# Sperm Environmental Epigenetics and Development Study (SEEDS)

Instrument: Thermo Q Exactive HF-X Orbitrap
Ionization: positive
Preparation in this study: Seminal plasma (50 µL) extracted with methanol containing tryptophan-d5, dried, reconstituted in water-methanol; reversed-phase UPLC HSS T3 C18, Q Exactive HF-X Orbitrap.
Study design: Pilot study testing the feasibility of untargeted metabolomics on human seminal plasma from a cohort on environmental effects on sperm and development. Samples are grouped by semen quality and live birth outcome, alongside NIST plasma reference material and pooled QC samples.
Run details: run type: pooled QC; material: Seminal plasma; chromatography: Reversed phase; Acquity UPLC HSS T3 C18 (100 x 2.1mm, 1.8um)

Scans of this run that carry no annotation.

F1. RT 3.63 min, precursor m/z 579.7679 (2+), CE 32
MAJOR (over 20%): m/z 110.071,579.769
MINOR (up to 20%): m/z 84.081,129.102,253.093,349.127,465.237,465.735,527.248,570.765,571.261,571.755,677.370,792.398

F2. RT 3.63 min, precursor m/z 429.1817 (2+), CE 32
MAJOR (over 20%): m/z 110.072,363.142,407.169,407.668
MINOR (up to 20%): m/z 70.066,84.045,88.039,112.087,320.610,363.646,389.159,394.849,406.668,423.858

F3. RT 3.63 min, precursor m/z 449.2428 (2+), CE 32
MAJOR (over 20%): m/z 70.065,84.044,84.080,110.072,129.102,147.077,166.061,187.143,237.134,399.708,426.645,431.727,441.201,449.239

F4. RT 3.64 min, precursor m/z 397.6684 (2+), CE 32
MAJOR (over 20%): m/z 70.065,72.081,84.044,84.081,110.071,129.102,397.667
MINOR (up to 20%): m/z 101.070,112.088,131.556,216.815,227.068,240.134,302.775

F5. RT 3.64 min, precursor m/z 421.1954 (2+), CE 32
MAJOR (over 20%): m/z 110.072,399.182,399.683,421.195
MINOR (up to 20%): m/z 70.065,84.044,84.081,129.102,297.147,312.624,333.637,390.175,390.672,412.699

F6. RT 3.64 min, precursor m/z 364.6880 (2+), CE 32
MAJOR (over 20%): m/z 308.147,347.036,364.688
MINOR (up to 20%): m/z 70.065,84.044,86.097,110.072,112.087,175.119,222.657,255.043,308.647,335.165,342.691

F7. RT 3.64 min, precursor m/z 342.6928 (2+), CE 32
MAJOR (over 20%): m/z 286.151,286.647,342.693
MINOR (up to 20%): m/z 70.065,84.045,86.096,112.087,115.086,166.114,175.120,222.656,288.207,313.170,313.668

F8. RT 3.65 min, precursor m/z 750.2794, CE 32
MAJOR (over 20%): m/z 125.071,153.068,171.078,213.087,259.096,438.156,456.172,585.219

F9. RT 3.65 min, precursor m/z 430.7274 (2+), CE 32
MAJOR (over 20%): m/z 72.081,84.044,101.071,129.102,130.050,147.077,157.097
MINOR (up to 20%): m/z 70.065,84.081,102.055,110.071,234.109,576.296,704.355

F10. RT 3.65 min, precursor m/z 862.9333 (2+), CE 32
MAJOR (over 20%): m/z 187.144,755.871,756.360,862.923
MINOR (up to 20%): m/z 129.102,216.098,261.156,295.140,332.193,746.866,747.353,756.846,812.441,854.422

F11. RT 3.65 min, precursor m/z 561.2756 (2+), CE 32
MAJOR (over 20%): m/z 130.050,147.077
MINOR (up to 20%): m/z 84.044,84.081,101.071,102.055,129.066,129.102,201.088,216.136,218.113,362.167,760.394,975.475

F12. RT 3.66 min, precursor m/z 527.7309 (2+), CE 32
MAJOR (over 20%): m/z 86.096,88.039,110.071,129.102,200.140,213.098,827.329
MINOR (up to 20%): m/z 84.044,84.081,126.055,155.117,183.114,228.134,828.329

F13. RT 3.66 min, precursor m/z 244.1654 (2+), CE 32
MAJOR (over 20%): m/z 84.044,86.096,87.100,132.102,133.106,198.131,226.069,229.930,230.000
MINOR (up to 20%): m/z 83.061,85.048,129.103,185.910,197.127

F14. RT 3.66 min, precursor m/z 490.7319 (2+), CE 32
MAJOR (over 20%): m/z 110.071,223.156,490.728
MINOR (up to 20%): m/z 84.044,84.080,86.097,129.103,178.133,201.122,251.149,432.710,615.285,730.307,843.396

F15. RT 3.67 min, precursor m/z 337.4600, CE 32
MAJOR (over 20%): m/z 70.065,84.044,84.081,86.096,88.038,110.072,120.081,129.102,130.065,136.076,218.868,227.077,302.799,308.903

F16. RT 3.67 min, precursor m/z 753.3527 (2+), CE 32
MAJOR (over 20%): m/z 187.144,646.288,646.787,753.355
MINOR (up to 20%): m/z 110.071,129.102,195.088,215.134,276.155,295.144,572.758,607.294,637.297,1291.531

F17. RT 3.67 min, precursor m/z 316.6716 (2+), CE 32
MAJOR (over 20%): m/z 56.050,70.065,74.060,84.044,100.021,102.037,187.108,203.048,213.070,358.173,414.715,416.264,423.718,531.289

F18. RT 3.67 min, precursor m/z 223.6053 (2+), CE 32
MAJOR (over 20%): m/z 110.072,156.077,207.032,209.012,226.044,227.022
MINOR (up to 20%): m/z 56.050,58.066,84.045,84.081,129.103,208.033,301.130,319.140

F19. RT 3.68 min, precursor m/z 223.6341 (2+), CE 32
MAJOR (over 20%): m/z 84.044,110.072,156.077,207.032,209.012,226.043,227.022
MINOR (up to 20%): m/z 56.050,58.066,84.081,129.102,208.033,228.022,319.138

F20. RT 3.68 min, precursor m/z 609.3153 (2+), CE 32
MAJOR (over 20%): m/z 609.317
MINOR (up to 20%): m/z 84.081,101.071,129.103,144.078,172.071,187.145,226.119,271.141,576.318,600.799,691.338,819.440,947.479

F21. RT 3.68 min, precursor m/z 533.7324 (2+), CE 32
MAJOR (over 20%): m/z 110.071,301.129,479.233,484.744,533.738,649.811
MINOR (up to 20%): m/z 84.081,129.102,136.075,166.061,209.140,479.557,485.245,650.318

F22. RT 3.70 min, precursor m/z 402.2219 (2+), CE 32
MAJOR (over 20%): m/z 345.681,402.222
MINOR (up to 20%): m/z 70.065,74.060,84.045,110.072,156.077,166.113,203.104,222.658,230.635,287.175,346.181,380.203

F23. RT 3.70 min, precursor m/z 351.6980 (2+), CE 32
MAJOR (over 20%): m/z 84.045,295.155,351.698
MINOR (up to 20%): m/z 70.066,86.097,102.055,110.072,187.109,222.657,286.153,287.179,295.657,313.169,342.695

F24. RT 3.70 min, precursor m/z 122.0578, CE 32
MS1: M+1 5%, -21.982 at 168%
MAJOR (over 20%): m/z 90.904,95.049,122.060

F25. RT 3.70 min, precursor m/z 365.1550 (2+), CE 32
MAJOR (over 20%): m/z 60.045,72.081,84.045,102.055,129.066,163.071,185.054,212.103,240.097,284.121,341.145,371.155,472.203,521.233

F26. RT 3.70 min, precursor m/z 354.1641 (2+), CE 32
MAJOR (over 20%): m/z 60.045,72.081,76.039,84.045,129.066,163.072,240.097
MINOR (up to 20%): m/z 102.055,145.061,212.103,258.109,392.155,410.161,428.175

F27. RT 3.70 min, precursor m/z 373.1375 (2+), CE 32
MAJOR (over 20%): m/z 335.623,364.132,364.629,373.134
MINOR (up to 20%): m/z 84.044,304.603,308.616,313.608,326.617,327.108,336.113,342.120,355.127,355.620

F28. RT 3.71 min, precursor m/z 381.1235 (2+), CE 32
MAJOR (over 20%): m/z 60.045,72.081,84.045,102.055,110.072,120.080,130.050,147.076,234.109,350.106,350.602,363.110,372.120,372.626

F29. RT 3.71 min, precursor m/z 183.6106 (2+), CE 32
MAJOR (over 20%): m/z 70.065,84.959,86.097,104.964,105.935,110.072,116.071,132.958,137.075,150.966,166.054,201.925,235.119,253.131

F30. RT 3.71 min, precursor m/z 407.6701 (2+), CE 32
MAJOR (over 20%): m/z 70.065,88.040,110.071,116.070
MINOR (up to 20%): m/z 61.470,84.045,84.082,100.677,102.055,112.087,140.034,195.074,355.638,501.248

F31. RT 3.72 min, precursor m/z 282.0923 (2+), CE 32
MAJOR (over 20%): m/z 84.045,300.063
MINOR (up to 20%): m/z 70.066,84.081,86.097,107.050,110.072,136.076,267.086,270.811,284.030,285.011,301.060,349.164

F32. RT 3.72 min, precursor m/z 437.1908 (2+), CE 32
MAJOR (over 20%): m/z 84.044,110.071,136.076,195.086,437.191
MINOR (up to 20%): m/z 84.081,102.055,129.102,148.060,167.092,276.155,317.153,428.185,470.235

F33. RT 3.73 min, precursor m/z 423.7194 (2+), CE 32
MAJOR (over 20%): m/z 70.065,74.060,84.045,110.071,129.103,423.718
MINOR (up to 20%): m/z 72.081,84.081,88.039,111.074,136.076,237.130,414.713,529.908

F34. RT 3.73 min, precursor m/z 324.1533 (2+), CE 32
MAJOR (over 20%): m/z 70.065,84.044,116.070,181.062,187.108,196.061,209.057,433.207
MINOR (up to 20%): m/z 72.081,88.039,120.080,127.086,139.050,241.081

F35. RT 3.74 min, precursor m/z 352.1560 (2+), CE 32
MAJOR (over 20%): m/z 84.045,84.081,102.055,110.071,129.103,136.076,295.158,330.160,330.665,334.150
MINOR (up to 20%): m/z 70.065,86.096,162.092,287.176

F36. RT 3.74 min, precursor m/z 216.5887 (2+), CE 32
MAJOR (over 20%): m/z 56.965,74.976,84.960,116.070,145.018,163.028,174.933,186.968,189.006,202.964,203.016,207.018
MINOR (up to 20%): m/z 99.081,185.006

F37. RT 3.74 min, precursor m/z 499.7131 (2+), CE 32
MAJOR (over 20%): m/z 70.065,84.045,88.039,110.071,129.102,200.140
MINOR (up to 20%): m/z 84.081,86.096,101.071,136.076,156.076,183.113,209.139,771.286

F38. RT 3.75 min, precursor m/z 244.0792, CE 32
MAJOR (over 20%): m/z 196.955,229.932,229.999,244.081

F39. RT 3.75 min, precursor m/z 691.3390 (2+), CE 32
MAJOR (over 20%): m/z 691.341
MINOR (up to 20%): m/z 101.071,110.071,129.102,157.096,216.097,218.150,634.797,635.300,646.815,647.313,682.330,682.830,1171.553

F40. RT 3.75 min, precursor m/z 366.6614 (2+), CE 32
MAJOR (over 20%): m/z 84.045,86.096,88.040,102.054,130.051,138.055,147.077,177.566,200.138,221.591,244.094,251.128,262.104,359.117

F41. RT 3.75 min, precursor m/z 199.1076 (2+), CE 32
MAJOR (over 20%): m/z 74.096,121.076,163.087,168.975,181.097,184.970,199.108
MINOR (up to 20%): m/z 86.096,100.075,110.071,135.092,144.998,221.104,247.119

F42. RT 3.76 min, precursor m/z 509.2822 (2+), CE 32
MAJOR (over 20%): m/z 84.081,129.102,240.134,500.278,509.283
MINOR (up to 20%): m/z 186.124,222.123,234.108,371.229,419.224,500.777,548.268,647.336,760.420

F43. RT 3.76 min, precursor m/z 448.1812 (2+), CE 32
MAJOR (over 20%): m/z 72.081,110.072,136.075,159.076,564.588
MINOR (up to 20%): m/z 84.044,88.040,101.071,165.056,182.082,526.245,558.910,559.239,564.910

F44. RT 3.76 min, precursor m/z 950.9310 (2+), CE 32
MAJOR (over 20%): m/z 950.917
MINOR (up to 20%): m/z 209.139,237.128,384.167,402.178,733.382,818.864,819.370,941.905,942.396,985.477,1285.542,1400.571,1499.639

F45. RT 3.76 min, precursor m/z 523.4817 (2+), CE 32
MAJOR (over 20%): m/z 84.045,84.080,110.072,129.102,187.144,292.134,517.554,517.895
MINOR (up to 20%): m/z 101.071,104.053,165.055,486.055,512.224,517.226

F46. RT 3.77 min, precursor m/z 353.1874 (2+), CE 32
MAJOR (over 20%): m/z 130.066,132.081,143.045,159.092,274.119,276.167,295.673,353.187,404.261
MINOR (up to 20%): m/z 84.081,88.039,187.086,287.160,344.675

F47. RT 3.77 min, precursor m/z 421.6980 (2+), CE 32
MAJOR (over 20%): m/z 74.060,84.081,106.050,120.081,129.102,140.071,168.065,203.103,231.098,612.300
MINOR (up to 20%): m/z 60.045,84.044,185.092,412.695

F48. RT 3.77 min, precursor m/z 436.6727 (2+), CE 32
MAJOR (over 20%): m/z 70.065,76.039,84.045,101.071,163.071,181.060,185.092,227.066,260.124,355.126
MINOR (up to 20%): m/z 157.097,199.071,244.091,613.222

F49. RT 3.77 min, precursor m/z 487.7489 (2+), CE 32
MAJOR (over 20%): m/z 72.081,84.045,84.081,88.039,101.071,110.071,129.102,130.050,144.077,147.077,172.072,234.109,271.140,704.357

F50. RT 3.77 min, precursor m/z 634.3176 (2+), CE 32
MAJOR (over 20%): m/z 129.102,634.317
MINOR (up to 20%): m/z 102.055,110.071,130.050,147.077,186.124,195.085,234.108,240.135,419.226,556.286,625.808,712.355

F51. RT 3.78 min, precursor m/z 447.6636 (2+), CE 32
MAJOR (over 20%): m/z 70.065,72.081,84.044,101.071,110.071,159.078,181.061,185.054,227.066,282.105,355.123,369.138,540.204,564.586

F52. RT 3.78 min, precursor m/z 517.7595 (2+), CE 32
MAJOR (over 20%): m/z 84.045,84.081,101.071,110.072,129.102
MINOR (up to 20%): m/z 86.097,104.054,106.050,130.051,136.077,147.078,157.098,195.088,260.126

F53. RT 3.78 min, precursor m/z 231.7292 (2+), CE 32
MAJOR (over 20%): m/z 85.029,173.081
MINOR (up to 20%): m/z 60.081

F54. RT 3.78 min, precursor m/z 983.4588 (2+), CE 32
MAJOR (over 20%): m/z 983.449
MINOR (up to 20%): m/z 187.144,195.088,428.177,758.349,814.868,815.367,867.869,876.387,876.885,930.932,974.449,974.939,1067.507

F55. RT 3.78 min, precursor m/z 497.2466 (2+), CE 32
MAJOR (over 20%): m/z 84.045,110.071,130.050,147.077,268.140,488.733,497.247
MINOR (up to 20%): m/z 86.097,101.071,388.175,405.199,424.215,518.281,847.432

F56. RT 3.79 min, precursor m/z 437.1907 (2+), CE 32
MAJOR (over 20%): m/z 70.065,84.044,101.071,110.072,163.070,181.061,227.066,260.126,355.126,437.194
MINOR (up to 20%): m/z 76.039,157.098,185.091,244.090

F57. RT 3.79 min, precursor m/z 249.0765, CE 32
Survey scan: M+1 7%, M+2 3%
MAJOR (over 20%): m/z 249.077
MINOR (up to 20%): m/z 203.091,231.066

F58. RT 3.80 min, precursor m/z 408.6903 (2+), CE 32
MAJOR (over 20%): m/z 84.044,84.081,128.070,129.102,240.135,243.098,271.092,328.111,363.167,408.690
MINOR (up to 20%): m/z 72.081,102.055,262.138,373.175

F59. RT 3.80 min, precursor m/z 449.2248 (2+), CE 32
MAJOR (over 20%): m/z 72.081,110.072,156.077,449.229
MINOR (up to 20%): m/z 84.045,136.075,159.077,201.124,229.120,335.170,427.168,564.596,564.918,565.254

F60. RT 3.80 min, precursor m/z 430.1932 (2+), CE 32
MAJOR (over 20%): m/z 72.081,84.044,84.081,101.072,129.102,154.050,240.135,262.141,363.167,373.173
MINOR (up to 20%): m/z 134.044,239.151,381.175,407.156
